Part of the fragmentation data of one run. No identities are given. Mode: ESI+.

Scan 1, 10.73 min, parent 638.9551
133.0874:100.0
177.1093:61.4
199.0888:59.2
213.1024:32.7
221.1349:26.2
264.1985:26.2
315.2838:31.7
347.2053:33.4
359.1957:28.2
361.2150:81.0
403.2263:37.4
405.2425:28.7
535.2990:28.5
581.3380:28.7

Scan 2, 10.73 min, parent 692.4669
133.0853:3.9
177.1140:4.8
183.2096:3.0
257.2439:3.6
347.1991:3.5
359.2111:2.9
361.2195:2.8
689.4561:6.2
689.5165:3.9
692.4683:100.0

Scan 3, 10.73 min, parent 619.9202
101.0593:5.5
133.0858:8.6
213.1088:7.3
242.1871:5.4
361.2188:6.3
373.2198:5.5
405.2382:8.2
492.2958:5.4
619.9203:100.0

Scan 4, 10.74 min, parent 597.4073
133.0868:5.4
147.1055:5.9
177.1115:9.4
373.2099:7.2
597.4060:100.0

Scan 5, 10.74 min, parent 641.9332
131.1091:7.5
133.0874:11.4
151.0849:7.9
177.1120:9.1
202.1153:10.0
205.1433:7.3
345.1882:8.1
361.2151:11.3
505.2878:8.4
637.3878:8.1
640.0751:20.0
640.4127:22.1
641.9316:100.0

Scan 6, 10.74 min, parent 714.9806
133.0860:14.5
147.0985:4.6
177.1062:8.1
183.2104:4.9
191.1293:5.6
199.0945:5.2
417.2427:7.6
447.2491:5.2
683.4108:4.5
714.9825:100.0

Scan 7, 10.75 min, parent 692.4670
103.0775:3.3
133.0871:8.9
147.1019:3.0
169.1969:3.5
191.1288:3.1
213.1145:3.0
289.1515:2.8
303.1740:3.0
317.1905:3.6
333.1932:3.3
347.2058:3.1
361.2200:4.4
391.2328:2.9
439.3410:2.7
689.1089:2.9
689.5198:4.6
690.5262:5.1
692.4677:100.0

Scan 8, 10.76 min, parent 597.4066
133.0844:6.9
359.1970:8.2
405.2486:7.1
597.4058:100.0

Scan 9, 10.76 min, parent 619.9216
133.0879:9.8
147.1021:4.7
177.1085:6.2
191.1281:5.2
271.2682:5.7
303.1765:5.6
347.2058:5.0
405.2491:6.5
447.2548:6.8
461.2679:5.1
619.9213:100.0

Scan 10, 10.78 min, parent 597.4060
133.0844:4.6
147.1022:5.7
177.1119:5.9
191.1257:6.9
213.1105:5.2
271.2651:4.8
597.4069:100.0

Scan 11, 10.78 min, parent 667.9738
113.1326:30.1
133.0864:100.0
147.1009:51.7
169.1950:34.4
177.1107:95.6
183.2116:30.9
191.1263:29.1
199.0937:30.3
271.2619:39.8
289.1571:29.1
315.2843:30.6
347.2037:33.9
359.1990:29.1
375.2326:32.1
413.2831:29.8
447.2521:30.1
664.4448:44.7
664.9628:35.5

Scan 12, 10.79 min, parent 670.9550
133.0845:17.4
147.1047:12.1
177.1118:7.9
183.2133:6.2
213.2151:5.6
271.2620:6.6
289.1611:5.6
303.1801:8.4
315.2903:6.2
347.2075:7.1
399.2643:6.2
403.2260:5.9
413.2771:6.6
670.9548:100.0

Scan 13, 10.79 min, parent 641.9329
103.0753:12.7
133.0856:37.0
147.0996:21.5
151.0850:11.6
177.1118:26.7
199.0896:13.6
264.1945:10.7
271.2588:13.0
289.1570:17.7
317.1943:10.3
331.2007:15.2
361.2147:12.1
362.2180:13.0
403.2276:15.2
505.2830:10.8
640.0878:25.6
640.4195:13.4
641.9350:100.0

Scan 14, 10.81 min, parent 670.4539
133.0885:8.9
177.1101:10.3
213.1058:6.4
227.1304:5.4
264.1983:3.3
271.1461:4.9
271.2510:4.2
315.2857:5.0
317.1949:3.9
347.2036:4.7
361.2201:3.7
413.2766:3.4
417.2494:3.7
670.4548:100.0

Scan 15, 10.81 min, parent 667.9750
133.0860:90.7
169.1973:53.2
177.1100:100.0
191.1252:49.5
213.1055:39.2
213.2195:51.8
257.2447:58.5
333.1895:58.2
345.1892:43.2
347.2065:46.2
361.2166:50.8
373.2261:49.2
417.2511:59.8
427.3000:46.9
597.8826:42.2
664.4362:95.7
664.9377:75.7
665.4318:78.4

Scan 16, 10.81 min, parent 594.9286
103.0758:45.2
133.0885:74.6
147.1029:41.7
177.1117:61.5
191.1285:40.3
271.2643:74.6
303.1755:92.2
317.1877:60.4
347.2004:59.4
359.2008:100.0
361.2164:80.6
551.3516:68.9
585.4329:51.6

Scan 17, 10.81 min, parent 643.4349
133.0865:11.9
147.1019:9.2
169.1905:6.1
183.2075:6.2
199.0952:6.7
213.2175:6.9
271.2643:5.6
286.2062:5.6
317.1862:6.4
347.2006:9.5
361.2117:6.7
461.2820:5.7
541.3983:7.2
640.4177:6.7
641.4346:100.0
643.4349:10.9

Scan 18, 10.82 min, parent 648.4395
131.1074:5.1
133.0863:12.0
151.0827:5.8
177.1122:5.9
191.1255:7.8
289.1602:5.5
303.1768:7.1
361.2104:6.5
403.2414:5.9
645.0877:6.7
645.4083:7.0
645.4802:8.3
645.7446:10.7
646.4976:4.9
648.4414:100.0

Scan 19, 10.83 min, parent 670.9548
133.0888:6.3
169.1980:7.1
191.1247:5.6
227.2347:5.7
257.1348:4.6
271.2618:4.1
285.2826:4.0
303.1813:5.9
361.2184:6.7
413.2848:5.0
447.2469:7.3
670.9579:100.0

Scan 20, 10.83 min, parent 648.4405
133.0860:8.7
147.1008:8.9
177.1172:8.9
191.1273:4.3
235.1501:4.3
303.1763:5.4
361.2333:5.8
645.0901:6.4
645.4131:8.6
645.4807:9.7
645.7583:8.7
646.0830:4.8
646.5082:10.3
648.4424:100.0

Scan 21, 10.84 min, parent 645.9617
133.0854:92.8
147.1000:65.8
177.1131:89.7
191.1273:85.1
264.1963:67.1
271.2104:47.9
303.1766:70.1
347.2001:71.4
391.2237:50.9
405.2447:47.9
475.2839:50.5
497.3798:47.4
642.4301:100.0
642.9349:71.8
643.9278:71.4

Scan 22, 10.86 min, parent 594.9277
133.0864:97.7
147.1013:100.0
177.1127:74.6
347.2059:78.6
361.2190:95.9
413.2885:71.7

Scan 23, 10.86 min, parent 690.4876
127.1476:30.8
133.0873:78.3
177.1089:100.0
191.1323:36.1
213.1099:46.0
271.2617:44.9
303.1755:47.5
315.2891:53.1
329.2998:41.7
347.2022:37.2
361.2210:44.9
375.2314:42.8
405.2449:58.1
413.2893:31.1
427.3058:36.4
688.7729:44.9

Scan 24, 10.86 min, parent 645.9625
133.0856:23.2
147.1028:15.5
169.1940:15.2
177.1111:20.9
191.1280:27.0
289.1578:17.5
303.1812:34.0
315.2918:19.9
361.2143:25.0
433.2468:19.2
439.3413:16.6
458.3148:15.8
497.3791:20.9
642.4227:26.8
642.9322:100.0
643.4139:33.0

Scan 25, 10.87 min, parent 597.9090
103.0777:8.2
133.0849:11.6
361.2142:9.4
375.2287:7.6
491.2905:8.7
596.0513:19.7
596.2961:10.6
596.3861:15.9
597.9084:100.0

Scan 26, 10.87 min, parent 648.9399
133.0865:12.4
147.0992:7.0
177.1133:5.8
303.1736:5.8
347.2015:5.7
361.2157:4.3
541.4171:4.3
645.4174:6.7
645.4896:8.9
648.9404:100.0

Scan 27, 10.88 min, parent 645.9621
117.0923:43.9
129.0888:75.2
133.0857:82.0
143.1051:46.3
177.1142:87.8
191.1276:91.9
199.0939:56.5
301.2728:50.3
303.1746:100.0
347.2032:74.9
361.2208:65.0
373.2145:42.5
385.2508:46.3
461.2648:50.7
475.2769:42.9
642.4387:87.1
642.9261:77.6
643.4254:57.8

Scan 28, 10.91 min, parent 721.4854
133.0854:9.6
147.1005:6.6
177.1115:5.2
199.0950:5.2
317.1897:5.1
721.4849:100.0

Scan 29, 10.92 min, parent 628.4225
117.0890:4.9
133.0870:7.6
147.0998:11.0
173.0929:5.4
177.1099:5.0
191.1253:4.0
303.1763:6.6
626.4250:100.0

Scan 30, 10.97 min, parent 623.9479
133.0866:100.0
147.1006:64.0
177.1103:69.1
213.1082:58.5
347.1971:94.9
361.2184:52.1

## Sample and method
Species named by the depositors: Homo sapiens
Acquired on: maXis
Material: child mattress dust
Health: no asthma
Dataset: Mattress Dust
